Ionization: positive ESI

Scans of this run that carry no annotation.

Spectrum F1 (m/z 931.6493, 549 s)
Masse 931.6445, Int. 999 | Masse 847.5704, Int. 133 | Masse 928.6053, Int. 119
Masse 175.1309, Int. 115 | Masse 929.6752, Int. 96 | Masse 927.6732, Int. 94
Masse 928.6642, Int. 92 | Masse 928.7088, Int. 88 | Masse 929.6030, Int. 88
Masse 928.1128, Int. 86

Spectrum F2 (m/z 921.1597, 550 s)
Masse 917.6424, Int. 999 | Masse 244.1599, Int. 809 | Masse 917.1239, Int. 793
Masse 117.0865, Int. 755 | Masse 916.6135, Int. 472 | Masse 186.1279, Int. 456
Masse 918.1274, Int. 418 | Masse 919.1198, Int. 375 | Masse 233.1747, Int. 358
Masse 918.6077, Int. 348

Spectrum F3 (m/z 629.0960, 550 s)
Masse 629.0920, Int. 999 | Masse 117.0900, Int. 140 | Masse 625.9525, Int. 84
Masse 267.1476, Int. 75 | Masse 215.1452, Int. 69 | Masse 627.4235, Int. 60
Masse 465.3627, Int. 59 | Masse 626.9331, Int. 55 | Masse 115.0682, Int. 51
Masse 625.4443, Int. 51

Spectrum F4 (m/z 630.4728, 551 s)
Masse 630.4674, Int. 999 | Masse 628.7621, Int. 328 | Masse 628.4274, Int. 116
Masse 628.0807, Int. 77 | Masse 627.9889, Int. 33 | Masse 228.8153, Int. 31
Masse 89.0552, Int. 23 | Masse 619.4940, Int. 21 | Masse 117.0942, Int. 20
Masse 411.3680, Int. 20

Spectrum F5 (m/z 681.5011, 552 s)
Masse 681.5016, Int. 999 | Masse 679.4479, Int. 260 | Masse 679.5384, Int. 210
Masse 677.9982, Int. 121 | Masse 678.4445, Int. 96 | Masse 117.0892, Int. 84
Masse 678.9587, Int. 72 | Masse 233.1739, Int. 69 | Masse 628.7652, Int. 69
Masse 678.4818, Int. 62

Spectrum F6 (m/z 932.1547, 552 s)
Masse 932.1472, Int. 999 | Masse 930.6287, Int. 286 | Masse 848.5625, Int. 122
Masse 929.6553, Int. 114 | Masse 848.0559, Int. 104 | Masse 930.1508, Int. 100
Masse 929.1458, Int. 97 | Masse 929.1895, Int. 81 | Masse 929.0932, Int. 76
Masse 927.7125, Int. 69

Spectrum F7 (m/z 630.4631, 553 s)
Masse 630.4672, Int. 999 | Masse 628.7577, Int. 331 | Masse 628.4252, Int. 53
Masse 628.0861, Int. 39 | Masse 628.0230, Int. 29 | Masse 190.8970, Int. 25
Masse 267.1748, Int. 24 | Masse 628.5002, Int. 23 | Masse 186.1251, Int. 22
Masse 247.8277, Int. 22

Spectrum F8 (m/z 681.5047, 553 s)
Masse 681.5035, Int. 999 | Masse 679.4537, Int. 292 | Masse 679.5324, Int. 269
Masse 678.4944, Int. 198 | Masse 678.4476, Int. 166 | Masse 415.3334, Int. 155
Masse 133.0888, Int. 152 | Masse 568.0378, Int. 149 | Masse 281.1947, Int. 117
Masse 215.1476, Int. 97

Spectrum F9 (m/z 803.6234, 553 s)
Masse 803.6236, Int. 999 | Masse 801.6113, Int. 231 | Masse 800.0223, Int. 110
Masse 802.0280, Int. 110 | Masse 801.5547, Int. 104 | Masse 801.0536, Int. 83
Masse 800.6195, Int. 73 | Masse 325.2237, Int. 72 | Masse 800.5324, Int. 65
Masse 309.2875, Int. 63

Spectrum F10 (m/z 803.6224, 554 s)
Masse 803.6218, Int. 999 | Masse 801.6021, Int. 223 | Masse 801.5363, Int. 87
Masse 309.2731, Int. 72 | Masse 737.4880, Int. 69 | Masse 802.0394, Int. 67
Masse 133.0878, Int. 56 | Masse 81.0693, Int. 54 | Masse 800.0021, Int. 54
Masse 800.6197, Int. 48

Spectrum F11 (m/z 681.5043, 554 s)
Masse 681.5024, Int. 999 | Masse 679.4481, Int. 108 | Masse 175.1321, Int. 93
Masse 679.5372, Int. 82 | Masse 678.4619, Int. 81 | Masse 679.0464, Int. 79
Masse 309.2836, Int. 76 | Masse 678.9592, Int. 73 | Masse 167.1050, Int. 71
Masse 279.1963, Int. 71

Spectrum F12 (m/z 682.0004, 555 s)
Masse 682.0030, Int. 999 | Masse 679.4524, Int. 163 | Masse 679.0234, Int. 129
Masse 283.2779, Int. 92 | Masse 679.3289, Int. 90 | Masse 117.0876, Int. 86
Masse 679.5327, Int. 84 | Masse 678.4232, Int. 74 | Masse 257.1623, Int. 72
Masse 345.2153, Int. 72
